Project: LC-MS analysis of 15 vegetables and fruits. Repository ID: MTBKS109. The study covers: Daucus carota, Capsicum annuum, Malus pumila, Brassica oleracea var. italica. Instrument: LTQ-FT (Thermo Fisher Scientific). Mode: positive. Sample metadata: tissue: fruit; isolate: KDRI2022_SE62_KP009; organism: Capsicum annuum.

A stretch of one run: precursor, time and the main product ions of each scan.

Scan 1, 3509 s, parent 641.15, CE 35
[630.58, 10]
[624.17, 4]
[623.26, 100]
[622.52, 17]
[615.79, 8]
[609.49, 26]
[606.56, 7]
[604.81, 35]
[587.29, 23]
[556.52, 5]
[532.51, 18]
[513.32, 6]
[501.15, 13]
[485.16, 7]
[479.33, 5]
[477.32, 8]
[469.28, 4]
[465.35, 9]
[451.32, 5]
[447.04, 6]
[416.39, 6]
[405.03, 5]
[384.12, 7]
[381.09, 6]
[375.12, 4]
[357.28, 12]
[351.39, 7]
[338.95, 10]
[333.80, 5]
[329.35, 8]
[320.89, 7]
[270.12, 4]
[255.92, 10]
[250.23, 6]
[217.04, 5]
[209.03, 5]

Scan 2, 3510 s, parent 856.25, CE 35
[856.35, 4]
[824.68, 6]
[819.21, 7]
[806.91, 4]
[802.64, 8]
[785.08, 11]
[767.20, 12]
[766.52, 27]
[730.79, 6]
[707.62, 5]
[640.62, 100]
[622.93, 47]
[605.48, 14]
[604.76, 80]
[590.31, 4]
[587.13, 87]
[569.09, 12]
[554.79, 7]
[550.98, 13]
[537.14, 11]
[536.23, 4]
[517.53, 4]
[501.10, 6]
[496.84, 12]
[483.16, 9]
[478.51, 8]
[447.11, 8]
[443.18, 10]
[423.32, 5]
[374.93, 35]
[356.91, 5]
[354.96, 9]
[338.98, 25]
[333.28, 6]
[307.15, 7]
[272.97, 4]

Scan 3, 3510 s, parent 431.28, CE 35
[417.04, 8]
[414.47, 7]
[413.28, 100]
[412.24, 11]
[395.35, 59]
[385.05, 10]
[377.04, 7]
[370.91, 15]
[369.31, 10]
[359.01, 8]
[353.32, 7]
[346.10, 9]
[342.19, 8]
[341.19, 17]
[307.11, 9]
[301.28, 10]
[297.37, 7]
[286.86, 7]
[285.19, 51]
[283.17, 26]
[281.37, 12]
[269.00, 10]
[267.10, 39]
[265.21, 16]
[257.26, 31]
[255.21, 11]
[235.26, 8]
[215.00, 7]
[189.22, 13]
[185.11, 13]
[173.05, 9]
[160.98, 20]
[159.07, 15]
[149.12, 17]
[147.11, 9]
[144.93, 6]

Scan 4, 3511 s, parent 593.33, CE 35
[575.31, 98]
[557.17, 44]
[549.38, 25]
[539.37, 68]
[530.92, 13]
[521.15, 15]
[447.31, 30]
[445.29, 15]
[431.28, 46]
[429.31, 47]
[413.22, 76]
[411.49, 24]
[395.31, 100]
[393.24, 15]
[377.17, 29]
[367.16, 40]
[359.69, 13]
[355.31, 13]
[351.07, 15]
[339.43, 14]
[327.15, 22]
[321.42, 25]
[315.03, 15]
[310.99, 18]
[309.24, 18]
[301.14, 15]
[285.30, 16]
[283.09, 51]
[281.39, 22]
[271.14, 13]
[267.27, 21]
[265.17, 15]
[255.34, 38]
[229.28, 17]
[227.24, 21]
[205.17, 16]

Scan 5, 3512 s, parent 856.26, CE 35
[838.57, 5]
[837.32, 3]
[829.76, 5]
[819.40, 7]
[784.76, 8]
[767.11, 13]
[749.22, 8]
[713.00, 25]
[687.25, 11]
[673.40, 9]
[658.36, 3]
[646.11, 1]
[640.94, 35]
[622.97, 48]
[605.03, 100]
[587.46, 4]
[586.79, 40]
[569.06, 10]
[564.37, 2]
[550.90, 4]
[550.25, 6]
[537.30, 2]
[518.72, 11]
[503.02, 4]
[501.21, 5]
[483.22, 4]
[465.01, 2]
[461.35, 2]
[458.81, 3]
[443.19, 3]
[411.98, 4]
[380.36, 12]
[375.04, 6]
[276.32, 12]
[272.99, 11]
[267.30, 2]

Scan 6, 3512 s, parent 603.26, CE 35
[594.49, 10]
[585.94, 15]
[585.03, 25]
[575.42, 7]
[567.01, 42]
[521.13, 6]
[480.59, 7]
[474.53, 6]
[457.04, 37]
[441.38, 28]
[439.24, 7]
[430.13, 11]
[423.29, 25]
[421.20, 7]
[419.20, 6]
[404.75, 100]
[379.37, 11]
[376.11, 7]
[351.03, 7]
[337.37, 8]
[323.19, 23]
[311.25, 10]
[302.27, 11]
[295.01, 80]
[277.14, 28]
[275.09, 14]
[269.16, 7]
[261.15, 13]
[258.89, 7]
[256.94, 8]
[241.01, 9]
[239.03, 32]
[237.03, 6]
[231.02, 13]
[220.86, 9]
[203.13, 7]

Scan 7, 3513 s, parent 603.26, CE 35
[585.44, 74]
[584.55, 15]
[567.02, 27]
[559.50, 6]
[541.46, 12]
[529.30, 12]
[522.42, 19]
[478.15, 6]
[474.04, 6]
[457.02, 42]
[455.15, 9]
[445.34, 11]
[440.98, 33]
[439.20, 9]
[423.23, 19]
[421.12, 21]
[412.55, 10]
[405.51, 17]
[404.91, 91]
[386.96, 11]
[384.82, 7]
[379.37, 8]
[376.92, 9]
[358.43, 11]
[349.18, 10]
[331.58, 9]
[311.02, 21]
[302.31, 7]
[295.11, 87]
[291.28, 14]
[281.08, 6]
[276.91, 100]
[272.81, 11]
[239.01, 37]
[230.96, 8]
[213.04, 32]

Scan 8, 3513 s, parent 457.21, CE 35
[448.59, 3]
[440.27, 4]
[439.09, 11]
[421.15, 22]
[420.52, 2]
[403.02, 9]
[311.00, 3]
[295.05, 12]
[293.10, 2]
[277.62, 2]
[276.96, 100]
[271.35, 3]
[259.15, 22]
[255.12, 5]
[241.05, 13]
[236.94, 5]
[231.14, 12]
[216.97, 6]
[213.15, 16]
[204.97, 4]
[202.99, 2]
[195.13, 3]
[188.95, 3]
[187.21, 3]
[185.31, 2]
[175.05, 2]
[171.25, 6]
[167.04, 5]
[163.07, 3]
[161.12, 4]
[159.18, 4]
[156.84, 3]
[149.05, 17]
[147.02, 5]
[144.98, 2]
[131.07, 2]

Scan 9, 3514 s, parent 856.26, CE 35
[802.84, 10]
[798.75, 3]
[785.09, 5]
[766.94, 6]
[731.10, 4]
[712.94, 12]
[709.74, 6]
[659.08, 5]
[640.97, 27]
[623.00, 69]
[605.02, 100]
[596.42, 3]
[586.97, 50]
[579.18, 4]
[569.04, 14]
[558.44, 11]
[550.00, 6]
[533.34, 5]
[521.38, 6]
[519.29, 16]
[508.55, 8]
[488.79, 3]
[482.61, 10]
[479.31, 5]
[459.16, 5]
[443.09, 7]
[411.38, 4]
[375.03, 13]
[357.07, 20]
[339.04, 6]
[321.17, 5]
[297.21, 9]
[272.40, 5]
[271.17, 4]
[254.98, 9]
[247.39, 7]

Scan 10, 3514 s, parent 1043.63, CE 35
[1025.45, 74]
[1011.57, 27]
[973.66, 40]
[914.17, 45]
[881.27, 100]
[742.33, 33]
[681.70, 27]
[534.23, 33]
[524.48, 38]
[429.35, 47]

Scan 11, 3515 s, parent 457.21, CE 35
[439.07, 13]
[421.12, 33]
[420.41, 4]
[403.16, 9]
[357.15, 5]
[326.99, 3]
[310.99, 8]
[295.17, 15]
[293.16, 4]
[277.03, 100]
[268.17, 3]
[259.15, 38]
[257.27, 6]
[241.04, 12]
[236.92, 5]
[231.11, 15]
[221.15, 3]
[216.80, 7]
[213.10, 13]
[202.90, 5]
[199.09, 3]
[197.29, 2]
[188.92, 3]
[187.00, 3]
[185.09, 4]
[181.23, 4]
[172.95, 7]
[170.96, 4]
[167.06, 4]
[165.06, 6]
[163.01, 4]
[161.11, 7]
[157.00, 4]
[148.95, 13]
[147.06, 3]
[143.09, 5]

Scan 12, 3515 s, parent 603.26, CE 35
[593.71, 5]
[585.37, 47]
[584.50, 8]
[573.36, 10]
[567.20, 25]
[566.47, 8]
[530.87, 15]
[519.64, 5]
[457.09, 42]
[445.41, 9]
[441.21, 34]
[432.95, 6]
[423.23, 19]
[420.92, 6]
[412.16, 5]
[405.07, 100]
[403.33, 10]
[401.10, 7]
[379.16, 8]
[365.17, 6]
[326.85, 6]
[319.50, 5]
[311.15, 10]
[310.51, 9]
[302.52, 6]
[295.12, 83]
[277.14, 58]
[273.38, 9]
[259.28, 12]
[257.06, 7]
[241.27, 9]
[239.04, 43]
[231.13, 16]
[229.11, 9]
[215.26, 13]
[213.04, 7]

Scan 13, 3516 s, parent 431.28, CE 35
[413.36, 100]
[395.09, 40]
[385.16, 13]
[377.45, 32]
[369.32, 17]
[360.99, 15]
[351.36, 17]
[342.44, 12]
[339.33, 15]
[331.58, 11]
[309.30, 15]
[306.70, 16]
[301.36, 20]
[297.51, 10]
[285.27, 78]
[283.26, 39]
[281.30, 14]
[267.32, 54]
[265.27, 19]
[259.26, 11]
[257.29, 51]
[247.16, 11]
[231.21, 12]
[229.00, 15]
[215.14, 16]
[209.09, 11]
[203.09, 13]
[201.23, 11]
[199.00, 16]
[189.11, 23]
[187.21, 18]
[185.20, 14]
[183.15, 10]
[177.13, 13]
[163.21, 13]
[149.16, 13]

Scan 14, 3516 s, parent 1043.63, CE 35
[1043.87, 29]
[1025.76, 14]
[1011.68, 100]
[1000.83, 14]
[999.28, 37]
[938.46, 76]
[861.81, 23]
[813.46, 21]
[527.08, 81]

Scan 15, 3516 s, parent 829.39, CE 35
[811.38, 37]
[797.30, 3]
[767.40, 4]
[749.49, 1]
[723.41, 88]
[623.13, 2]
[619.12, 10]
[602.15, 3]
[586.28, 2]
[576.16, 1]
[527.21, 3]
[525.29, 1]
[500.32, 2]
[483.37, 3]
[474.19, 60]
[457.07, 1]
[441.96, 1]
[439.08, 2]
[429.18, 1]
[413.32, 1]
[356.12, 28]
[355.23, 15]
[338.16, 12]
[312.19, 2]
[310.16, 2]
[309.32, 3]
[293.06, 34]
[291.24, 1]
[265.04, 6]
[264.12, 1]
[250.18, 100]
[234.06, 2]

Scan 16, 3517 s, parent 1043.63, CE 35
[1011.68, 56]
[905.63, 100]
[760.62, 75]
[637.57, 65]

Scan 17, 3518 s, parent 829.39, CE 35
[811.57, 21]
[810.91, 8]
[797.39, 2]
[792.14, 1]
[783.28, 2]
[767.65, 3]
[723.44, 78]
[619.10, 5]
[567.56, 3]
[542.38, 1]
[525.31, 2]
[509.47, 1]
[483.38, 1]
[474.15, 75]
[457.11, 2]
[455.47, 1]
[446.27, 1]
[439.30, 5]
[429.42, 4]
[409.55, 1]
[395.57, 3]
[356.12, 41]
[355.40, 6]
[338.14, 7]
[310.20, 5]
[309.07, 5]
[293.11, 46]
[291.12, 3]
[288.25, 1]
[282.17, 2]
[268.95, 2]
[265.08, 7]
[250.08, 100]

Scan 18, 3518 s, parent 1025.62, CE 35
[1007.60, 24]
[981.52, 13]
[863.43, 100]
[741.64, 67]
[719.21, 19]
[711.33, 51]
[699.51, 38]
[655.14, 11]
[577.38, 13]

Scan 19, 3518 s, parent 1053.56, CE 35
[1009.33, 100]
[581.09, 36]
[546.97, 47]
[467.04, 20]
[453.40, 21]
[436.25, 52]
[336.22, 65]

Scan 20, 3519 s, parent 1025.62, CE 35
[1025.72, 100]
[1006.99, 26]
[981.39, 46]
[963.35, 17]
[880.33, 26]
[879.21, 35]
[877.70, 41]
[816.04, 15]
[555.30, 18]

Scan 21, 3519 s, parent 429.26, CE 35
[411.32, 45]
[410.72, 7]
[401.35, 7]
[393.36, 14]
[392.62, 10]
[375.14, 6]
[367.18, 14]
[349.44, 9]
[343.22, 8]
[337.17, 11]
[321.33, 9]
[315.05, 6]
[313.17, 13]
[307.13, 9]
[299.15, 12]
[295.35, 8]
[291.16, 7]
[283.10, 100]
[281.10, 17]
[265.31, 20]
[255.22, 40]
[253.20, 15]
[241.06, 10]
[239.22, 9]
[227.19, 21]
[225.19, 10]
[223.28, 14]
[215.02, 8]
[201.06, 8]
[197.00, 7]
[187.10, 16]
[185.12, 13]
[161.01, 15]
[159.00, 14]
[149.01, 14]
[135.08, 12]

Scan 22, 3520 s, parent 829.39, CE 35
[811.44, 26]
[810.78, 5]
[798.52, 1]
[796.19, 1]
[767.46, 2]
[725.07, 1]
[723.45, 80]
[666.46, 2]
[651.22, 1]
[619.29, 3]
[574.02, 3]
[542.36, 2]
[527.17, 5]
[501.24, 3]
[483.24, 4]
[477.21, 1]
[474.23, 48]
[457.19, 4]
[446.06, 2]
[439.61, 3]
[413.50, 1]
[356.21, 30]
[355.00, 4]
[338.28, 8]
[329.08, 2]
[313.19, 3]
[310.24, 7]
[309.11, 5]
[293.22, 32]
[291.02, 2]
[282.12, 3]
[265.04, 9]
[250.07, 100]

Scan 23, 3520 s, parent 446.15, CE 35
[428.25, 11]
[427.38, 9]
[418.39, 1]
[410.84, 48]
[410.06, 6]
[392.91, 100]
[374.78, 25]
[368.54, 2]
[367.26, 2]
[359.82, 1]
[356.99, 8]
[352.08, 1]
[351.17, 1]
[346.52, 2]
[337.99, 1]
[313.72, 2]
[300.06, 2]
[283.97, 2]
[283.07, 3]
[281.09, 2]
[280.27, 1]
[273.35, 2]
[271.13, 3]
[267.14, 4]
[252.58, 2]
[248.89, 63]
[230.84, 42]
[229.03, 2]
[225.20, 2]
[212.97, 6]
[209.03, 2]
[179.28, 1]
[174.06, 2]
[159.15, 4]
[130.90, 1]
[127.03, 2]

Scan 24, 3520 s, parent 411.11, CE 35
[401.97, 4]
[397.06, 10]
[393.22, 100]
[392.29, 37]
[383.17, 6]
[381.52, 5]
[375.18, 4]
[370.43, 29]
[365.45, 15]
[364.27, 7]
[353.47, 5]
[351.38, 6]
[349.05, 4]
[339.31, 7]
[325.12, 6]
[323.31, 8]
[318.67, 7]
[313.36, 10]
[310.48, 4]
[283.14, 8]
[263.25, 4]
[254.26, 4]
[253.12, 6]
[236.91, 4]
[229.17, 6]
[227.17, 8]
[215.31, 4]
[195.32, 4]
[189.28, 4]
[187.12, 4]
[175.07, 4]
[170.94, 5]
[158.99, 6]
[156.96, 4]
[145.00, 4]
[144.15, 6]

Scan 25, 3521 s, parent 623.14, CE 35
[605.23, 100]
[604.44, 25]
[591.04, 6]
[587.08, 39]
[579.32, 51]
[574.37, 4]
[568.82, 19]
[567.39, 4]
[551.14, 6]
[543.07, 5]
[537.04, 9]
[535.33, 6]
[501.02, 4]
[488.25, 13]
[486.37, 5]
[478.80, 4]
[462.41, 4]
[461.00, 18]
[460.10, 4]
[443.07, 14]
[430.77, 5]
[399.19, 4]
[375.29, 3]
[374.57, 4]
[359.03, 9]
[356.92, 13]
[339.22, 8]
[338.58, 4]
[329.43, 6]
[324.04, 6]
[312.01, 6]
[310.15, 4]
[281.11, 3]
[272.91, 4]
[271.14, 3]
[212.97, 6]

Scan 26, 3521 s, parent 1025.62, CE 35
[989.51, 47]
[982.31, 27]
[981.33, 70]
[804.34, 53]
[723.63, 45]
[717.32, 36]
[641.84, 45]
[555.73, 72]
[533.35, 100]
[503.53, 47]
[381.51, 51]
[360.29, 36]
[324.80, 51]

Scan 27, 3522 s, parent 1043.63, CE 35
[1013.59, 60]
[1012.04, 44]
[896.85, 35]
[895.83, 100]
[882.41, 37]
[847.11, 32]
[664.45, 65]
[657.63, 16]

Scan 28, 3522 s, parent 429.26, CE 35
[411.27, 68]
[393.29, 12]
[371.30, 5]
[367.35, 7]
[365.18, 10]
[337.36, 8]
[333.24, 5]
[305.25, 7]
[295.37, 6]
[283.17, 100]
[281.17, 18]
[277.39, 7]
[265.19, 28]
[255.20, 41]
[253.36, 13]
[245.08, 6]
[241.05, 14]
[237.12, 7]
[229.22, 13]
[227.16, 27]
[225.19, 7]
[213.09, 7]
[209.08, 8]
[201.15, 7]
[198.98, 10]
[197.06, 6]
[191.08, 5]
[186.91, 12]
[185.12, 7]
[183.22, 6]
[173.00, 12]
[160.93, 11]
[158.94, 22]
[157.24, 7]
[149.12, 12]
[130.90, 8]

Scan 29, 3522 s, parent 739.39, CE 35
[721.41, 90]
[720.43, 13]
[707.57, 20]
[703.26, 73]
[695.40, 18]
[677.49, 13]
[676.68, 18]
[648.60, 23]
[616.93, 14]
[593.11, 14]
[577.09, 100]
[575.50, 17]
[559.38, 33]
[557.22, 17]
[552.27, 23]
[541.41, 15]
[540.41, 16]
[538.30, 53]
[535.39, 15]
[533.30, 13]
[455.61, 22]
[430.67, 49]
[414.37, 15]
[413.11, 84]
[385.53, 17]
[371.45, 16]
[366.26, 15]
[329.38, 13]
[311.14, 47]
[309.28, 25]
[294.04, 13]
[291.07, 17]
[283.54, 20]
[262.93, 18]
[257.49, 19]
[239.06, 35]

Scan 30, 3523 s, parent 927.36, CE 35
[927.41, 3]
[910.03, 7]
[895.31, 100]
[883.47, 10]
[880.90, 6]
[806.87, 5]
[804.08, 23]
[781.00, 6]
[772.20, 7]
[765.42, 4]
[709.13, 4]
[645.42, 9]
[641.29, 4]
[639.03, 3]
[631.42, 9]
[613.78, 8]
[613.16, 89]
[604.50, 5]
[490.15, 7]
[448.87, 6]
[369.23, 8]

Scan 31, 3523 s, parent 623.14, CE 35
[605.45, 86]
[604.79, 91]
[591.39, 9]
[586.90, 78]
[579.38, 100]
[569.25, 21]
[548.56, 8]
[543.15, 23]
[537.27, 30]
[533.29, 11]
[519.15, 10]
[513.34, 9]
[501.58, 13]
[488.24, 73]
[486.17, 35]
[478.99, 15]
[465.01, 17]
[462.47, 10]
[461.23, 63]
[460.54, 15]
[443.10, 17]
[439.48, 9]
[425.16, 16]
[414.30, 11]
[380.31, 11]
[379.11, 11]
[375.14, 18]
[373.17, 11]
[357.09, 42]
[351.12, 17]
[339.04, 19]
[333.46, 11]
[321.05, 10]
[281.19, 10]
[243.17, 9]
[213.06, 24]

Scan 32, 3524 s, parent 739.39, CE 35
[721.20, 100]
[720.41, 45]
[719.31, 25]
[707.00, 17]
[698.74, 19]
[619.09, 44]
[577.38, 50]
[576.44, 31]
[559.29, 25]
[556.42, 17]
[541.25, 30]
[535.53, 32]
[518.19, 21]
[517.13, 31]
[471.14, 23]
[465.56, 38]
[446.24, 34]
[431.17, 45]
[430.54, 40]
[426.47, 21]
[416.47, 20]
[414.31, 21]
[413.10, 88]
[411.29, 17]
[380.32, 23]
[377.24, 26]
[366.40, 18]
[295.29, 20]
[285.12, 64]
[281.16, 25]
[277.23, 32]
[267.33, 58]
[265.36, 18]
[257.10, 20]
[216.93, 33]
[215.29, 21]

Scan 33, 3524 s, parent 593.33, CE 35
[585.61, 23]
[576.30, 100]
[571.51, 39]
[558.29, 64]
[556.19, 25]
[540.63, 18]
[534.95, 35]
[522.43, 18]
[521.56, 25]
[494.77, 23]
[486.21, 18]
[455.49, 25]
[448.26, 35]
[432.38, 77]
[430.33, 75]
[414.33, 22]
[413.10, 41]
[396.35, 48]
[395.42, 38]
[394.34, 23]
[378.19, 24]
[370.36, 18]
[359.54, 19]
[354.41, 25]
[328.38, 22]
[290.41, 25]
[286.31, 18]
[285.02, 25]
[284.26, 23]
[283.17, 23]
[282.21, 22]
[266.16, 20]
[265.06, 22]
[257.69, 48]
[178.28, 35]
[166.89, 31]

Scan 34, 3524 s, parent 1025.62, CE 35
[1009.45, 10]
[995.28, 100]
[951.56, 46]
[882.52, 31]
[865.23, 57]
[847.60, 40]
[725.32, 36]
[714.50, 15]
[485.53, 65]
[432.45, 66]
[385.38, 22]

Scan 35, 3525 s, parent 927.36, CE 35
[895.91, 6]
[895.18, 100]
[844.93, 6]
[804.22, 2]
[767.75, 5]
[645.36, 8]
[624.49, 6]
[613.33, 39]
[609.44, 4]
[595.36, 2]
[585.09, 2]
[490.04, 3]

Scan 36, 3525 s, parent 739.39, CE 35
[721.86, 22]
[721.21, 100]
[720.06, 30]
[703.52, 48]
[701.73, 28]
[701.09, 24]
[681.38, 22]
[666.16, 27]
[617.51, 21]
[614.62, 19]
[593.43, 90]
[588.38, 31]
[577.14, 78]
[575.39, 29]
[558.53, 33]
[541.37, 71]
[539.49, 25]
[523.39, 28]
[505.41, 53]
[461.38, 25]
[443.36, 30]
[431.31, 77]
[430.69, 47]
[412.85, 82]
[401.30, 30]
[395.23, 34]
[384.35, 24]
[371.42, 27]
[367.20, 49]
[345.01, 26]
[265.46, 26]
[256.99, 25]
[255.03, 24]
[233.89, 25]
[227.30, 49]
[213.04, 28]

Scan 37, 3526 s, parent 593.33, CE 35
[585.46, 20]
[577.28, 12]
[576.44, 100]
[558.19, 34]
[549.30, 15]
[548.21, 14]
[540.94, 10]
[540.28, 24]
[526.21, 17]
[523.02, 12]
[482.27, 11]
[432.12, 10]
[430.27, 17]
[416.24, 9]
[414.42, 19]
[413.66, 24]
[410.96, 10]
[402.42, 10]
[396.52, 16]
[395.13, 22]
[368.53, 8]
[367.34, 18]
[352.25, 14]
[350.27, 20]
[337.22, 20]
[312.35, 16]
[306.28, 20]
[284.24, 30]
[278.19, 11]
[268.36, 10]
[251.34, 10]
[230.29, 14]
[229.55, 9]
[202.26, 8]
[201.06, 10]
[175.10, 8]

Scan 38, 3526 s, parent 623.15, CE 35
[614.26, 4]
[605.12, 100]
[604.41, 10]
[591.11, 6]
[587.20, 27]
[586.47, 9]
[579.31, 50]
[577.56, 4]
[569.06, 11]
[561.10, 5]
[543.05, 7]
[537.29, 9]
[523.29, 5]
[509.33, 6]
[488.35, 5]
[486.06, 22]
[464.30, 4]
[461.07, 34]
[443.08, 13]
[417.11, 5]
[375.19, 11]
[359.40, 4]
[357.08, 19]
[349.03, 5]
[338.79, 8]
[325.14, 8]
[321.04, 4]
[314.21, 4]
[313.07, 5]
[303.23, 6]
[285.02, 5]
[273.32, 3]
[253.11, 6]
[235.06, 3]
[231.20, 5]
[213.07, 7]

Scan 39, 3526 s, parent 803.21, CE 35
[785.27, 48]
[774.24, 42]
[649.36, 100]
[640.76, 37]
[596.37, 21]
[560.38, 37]
[484.21, 72]
[438.29, 58]
[311.39, 42]

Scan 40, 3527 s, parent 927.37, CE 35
[898.87, 4]
[895.86, 5]
[895.21, 100]
[821.15, 11]
[804.34, 14]
[772.07, 19]
[645.16, 16]
[619.60, 4]
[613.20, 73]
[595.41, 5]
[535.61, 2]
[490.33, 4]
[460.49, 7]
[431.06, 3]
[406.93, 5]
